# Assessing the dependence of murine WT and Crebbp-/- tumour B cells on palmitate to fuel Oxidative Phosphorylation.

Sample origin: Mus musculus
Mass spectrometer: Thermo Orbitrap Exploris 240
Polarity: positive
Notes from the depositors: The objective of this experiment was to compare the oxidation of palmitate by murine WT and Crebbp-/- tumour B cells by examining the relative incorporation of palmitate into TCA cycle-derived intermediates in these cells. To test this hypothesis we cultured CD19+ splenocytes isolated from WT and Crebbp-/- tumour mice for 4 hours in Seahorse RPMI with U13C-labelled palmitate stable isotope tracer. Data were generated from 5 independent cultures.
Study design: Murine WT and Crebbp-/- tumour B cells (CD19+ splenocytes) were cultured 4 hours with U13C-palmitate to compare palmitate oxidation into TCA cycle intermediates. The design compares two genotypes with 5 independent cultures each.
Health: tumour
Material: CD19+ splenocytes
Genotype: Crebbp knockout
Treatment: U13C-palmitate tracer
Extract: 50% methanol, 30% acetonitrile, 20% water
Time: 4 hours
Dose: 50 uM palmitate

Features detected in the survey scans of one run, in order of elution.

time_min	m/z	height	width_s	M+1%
15.50	596.788	1.0e5	6	-
15.50	680.770	1.0e5	5	-
15.50	494.768	8.7e4	6	-
15.50	412.848	8.6e4	6	-
15.50	472.786	7.4e4	6	-
15.50	618.769	7.1e4	6	-
15.50	718.726	6.6e4	5	-
15.50	284.876	5.6e4	8	-
15.52	266.866	9.6e5	8	-
15.52	388.804	1.9e5	7	-
15.52	146.926	1.5e5	9	-
15.52	574.805	1.4e5	6	-
15.52	428.797	1.4e5	5	-
15.52	612.761	1.3e5	9	-
15.52	268.864	1.3e5	8	-
15.52	450.805	1.0e5	6	-
15.52	696.744	1.0e5	6	-
15.52	512.805	9.4e4	6	-
15.52	780.726	7.3e4	5	-
15.52	510.742	6.9e4	7	-
15.52	488.760	6.6e4	10	-
15.52	634.743	6.3e4	7	-
15.53	200.894	7.6e5	21	-
15.53	366.822	2.2e5	21	-
15.53	712.718	1.2e5	16	-
15.53	328.866	9.3e4	8	-
15.53	796.700	6.8e4	6	-
15.53	734.699	6.4e4	6	-
15.53	550.761	5.4e4	9	-
15.55	78.956	1.3e6	11	-
15.55	322.832	4.0e5	21	-
15.55	284.838	1.9e5	20	-
15.55	590.779	1.5e5	19	-
15.55	628.735	1.4e5	17	-
15.55	404.778	1.4e5	18	-
15.55	202.892	1.3e5	20	-
15.55	428.822	1.0e5	9	-
15.55	444.771	8.6e4	6	-
15.55	528.779	7.9e4	17	-
15.55	750.674	7.7e4	14	-
15.55	324.830	7.2e4	22	-
15.55	650.717	6.6e4	14	-
15.56	202.078	1.3e6	6	-
15.56	282.840	9.9e5	19	-
15.56	728.692	1.3e5	14	-
15.56	80.954	1.0e5	13	-
15.56	466.778	1.0e5	18	-
15.56	340.804	1.0e5	16	-
15.56	460.745	8.2e4	14	-
15.56	812.674	7.6e4	16	-
15.56	526.716	6.0e4	17	-
15.56	391.163	5.4e4	20	-
15.58	338.806	2.8e5	17	-
15.58	444.796	1.4e5	17	-
15.58	646.707	8.8e4	12	-
15.58	504.734	8.3e4	12	-
15.58	260.858	7.1e4	14	-
15.58	766.647	7.0e4	13	-
15.58	730.690	5.8e4	13	48
15.58	592.777	5.4e4	14	-
15.59	298.814	8.5e5	12	-
15.59	216.868	7.2e5	14	-
15.59	382.796	2.5e5	17	-
15.59	606.753	1.8e5	14	-
15.59	218.866	1.5e5	14	-
15.59	460.770	1.5e5	12	-
15.59	344.840	8.9e4	20	-
15.59	828.648	7.7e4	12	53
15.59	666.691	7.0e4	14	-
15.59	608.751	6.7e4	13	-
15.59	760.639	6.0e4	9	-
15.61	96.928	5.1e5	10	-
15.61	421.174	4.4e5	36	-
15.61	243.981	3.2e5	16	-
15.61	398.770	1.8e5	13	-
15.61	360.814	1.4e5	14	-
15.61	276.832	1.1e5	8	-
15.61	560.727	9.5e4	11	-
15.61	476.744	8.3e4	8	-
15.61	180.872	6.3e4	8	-
15.61	630.733	5.9e4	16	-
15.62	314.788	3.0e5	10	-
15.62	232.842	2.8e5	10	-
15.62	300.812	2.4e5	12	-
15.62	354.780	2.0e5	11	-
15.62	376.788	1.3e5	9	-
15.62	544.753	1.1e5	13	-
15.62	744.666	1.1e5	10	51
15.62	420.752	1.0e5	14	-
15.62	234.840	9.9e4	10	-
15.62	277.095	9.7e4	23	-
15.62	482.752	9.3e4	15	-
15.62	356.778	7.8e4	10	-
15.62	498.726	6.4e4	10	-
15.62	370.754	6.3e4	8	-
15.62	138.919	6.2e4	8	-
15.62	638.702	5.9e4	9	-
15.62	682.665	5.7e4	10	-
15.62	436.726	5.5e4	9	-
15.64	644.709	1.7e5	13	-
15.64	198.923	1.7e5	17	-
15.64	316.786	1.3e5	9	-
15.64	624.725	7.2e4	10	-
15.64	582.709	6.9e4	12	-
15.64	414.744	6.8e4	9	-
15.64	400.768	6.6e4	12	-
15.64	522.771	5.9e4	11	-
15.64	520.709	5.8e4	10	-
15.64	706.710	5.4e4	12	-
15.66	212.088	1.8e5	15	-
15.66	622.727	1.5e5	11	-
15.66	660.683	1.2e5	9	-
15.66	422.177	1.0e5	27	-
15.66	288.007	8.5e4	17	-
15.66	332.162	7.2e4	19	-
15.66	384.794	7.1e4	16	-
15.66	662.681	6.7e4	8	56
15.67	194.118	1.0e6	15	-
15.67	566.735	6.4e4	16	-
15.67	462.768	6.3e4	11	-
15.67	844.622	5.5e4	9	54
15.69	232.040	1.1e5	33	-
15.77	274.826	6.2e4	14	-
15.77	329.005	5.5e4	77	-
15.78	350.848	1.3e5	13	-
15.78	238.891	5.7e4	13	-
15.80	194.085	6.1e5	23	-
15.80	196.878	7.6e4	19	-
15.81	306.858	2.4e5	14	-
15.81	372.830	1.0e5	12	-
15.81	234.870	7.4e4	18	-
15.81	218.892	5.8e4	19	-
15.85	300.841	8.8e4	14	-
15.85	334.874	8.1e4	15	-
15.85	258.852	6.7e4	16	-
15.85	222.917	5.9e4	21	-
15.86	272.033	7.9e4	22	-
15.86	377.997	7.1e4	13	-
15.86	196.938	5.5e4	21	-
15.86	182.949	5.4e4	27	-
15.88	194.118	1.1e6	13	-
15.88	194.085	7.4e5	5	-
15.88	118.086	6.9e5	65	-
15.88	128.954	4.5e5	59	-
15.88	250.892	4.3e5	19	-
15.88	290.884	1.9e5	16	-
15.88	234.918	1.6e5	33	-
15.88	274.910	7.4e4	28	-
15.88	356.856	5.9e4	15	-
15.89	212.138	6.7e4	14	-
15.91	252.049	2.9e5	18	-
15.91	212.088	2.6e5	22	-
15.91	180.904	1.2e5	12	-
15.91	218.860	6.6e4	18	-
15.91	244.191	6.5e4	114	-
15.91	242.911	5.4e4	20	-
15.93	168.946	1.3e5	46	-
15.93	228.007	1.0e5	33	-
15.93	178.903	8.5e4	28	-
15.94	284.867	9.3e4	22	-
15.94	242.878	6.9e4	19	-
15.94	202.886	6.7e4	21	-
15.94	277.199	6.5e4	95	-
15.98	194.118	1.0e6	4	-
15.98	104.071	9.5e5	41	-
15.98	218.896	1.3e5	27	-
15.98	312.026	7.9e4	24	-
15.98	463.136	6.5e4	31	-
15.99	194.085	7.9e5	7	-
16.01	672.227	1.1e5	28	-
16.01	202.918	8.0e4	24	-
16.03	461.139	4.6e5	31	-
16.04	186.124	4.5e5	13	-
16.08	212.089	3.1e5	14	-
16.08	453.152	7.1e4	18	-
16.11	194.118	1.1e6	11	-
16.11	194.085	9.8e5	11	-
16.11	152.047	8.0e4	152	-
16.13	332.186	7.7e4	154	-
16.14	362.023	6.4e4	57	-
16.16	102.055	6.3e5	116	-
16.16	97.991	2.2e5	33	-
16.18	140.972	6.2e4	55	-
16.19	243.149	6.4e4	37	-
16.21	104.071	1.1e6	9	-
16.22	164.930	1.5e5	32	-
16.22	268.893	9.4e4	47	-
16.24	223.144	7.1e4	185	-
16.26	212.089	3.4e5	19	-
16.26	88.076	2.6e5	111	-
16.27	228.196	1.8e5	155	-
16.31	212.099	7.1e5	12	-
16.31	186.944	9.0e4	91	-
16.32	194.118	1.1e6	11	-
16.32	104.071	1.1e6	11	-
16.32	212.089	3.9e5	13	-
16.32	276.196	3.0e5	158	-
16.34	118.086	6.5e5	17	-
16.34	362.898	6.2e4	40	-
16.36	186.124	4.4e5	11	-
